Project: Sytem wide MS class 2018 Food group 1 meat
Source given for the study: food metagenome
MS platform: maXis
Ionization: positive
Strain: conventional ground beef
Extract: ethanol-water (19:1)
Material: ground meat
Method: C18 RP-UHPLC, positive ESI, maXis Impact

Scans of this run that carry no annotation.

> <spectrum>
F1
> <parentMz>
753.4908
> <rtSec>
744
# mass/charge	intensity [%]
90.9770	4.6
184.0731	4.0
617.5137	100.0
618.5174	37.8
619.5178	10.9

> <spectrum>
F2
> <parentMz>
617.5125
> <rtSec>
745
# mass/charge	intensity [%]
477.9897	7.6
540.0056	13.0
615.5777	12.6
617.5140	100.0

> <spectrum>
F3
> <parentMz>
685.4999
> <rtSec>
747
# mass/charge	intensity [%]
90.9771	4.1
617.5129	100.0
618.5164	43.0
619.5201	10.9

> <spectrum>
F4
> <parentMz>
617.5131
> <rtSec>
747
# mass/charge	intensity [%]
540.0029	6.5
615.5849	8.0
617.5125	100.0

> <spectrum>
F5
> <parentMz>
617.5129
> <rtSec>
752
# mass/charge	intensity [%]
331.9555	2.7
393.9739	2.9
455.9890	3.5
477.9888	3.3
540.0081	8.5
558.0098	3.6
617.5131	100.0

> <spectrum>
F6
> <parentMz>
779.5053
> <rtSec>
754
# mass/charge	intensity [%]
643.5285	100.0
644.5320	43.1
645.5326	12.4

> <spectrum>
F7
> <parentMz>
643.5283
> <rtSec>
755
# mass/charge	intensity [%]
641.3458	5.1
643.5284	100.0

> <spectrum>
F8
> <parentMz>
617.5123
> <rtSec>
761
# mass/charge	intensity [%]
475.9958	4.3
477.9849	4.7
540.0093	12.8
617.5134	100.0

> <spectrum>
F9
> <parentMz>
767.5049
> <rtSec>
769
# mass/charge	intensity [%]
226.9531	4.9
631.5289	100.0
632.5260	38.3
633.5406	7.2
643.5299	4.9
763.8421	16.8
764.1805	20.4
764.5184	6.1
764.8521	7.5

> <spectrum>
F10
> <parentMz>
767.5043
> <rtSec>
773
# mass/charge	intensity [%]
90.9744	4.5
158.9640	4.2
226.9513	10.6
631.5286	100.0
632.5305	45.5
633.5366	12.7
763.8408	7.6
764.1750	9.5
764.5150	5.4

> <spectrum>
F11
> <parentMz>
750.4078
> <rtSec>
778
# mass/charge	intensity [%]
709.3808	100.0
710.3818	51.4
711.3815	54.3
712.3842	18.5

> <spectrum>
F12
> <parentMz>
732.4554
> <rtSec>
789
# mass/charge	intensity [%]
164.0100	9.1
167.9788	7.2
184.0717	6.6
185.9908	5.9
200.9525	11.4
226.9514	13.4
299.1992	9.9
320.8653	11.3
413.2067	11.4
478.2357	10.1
479.2335	5.3
573.4859	5.5
595.4750	8.2
732.4551	100.0
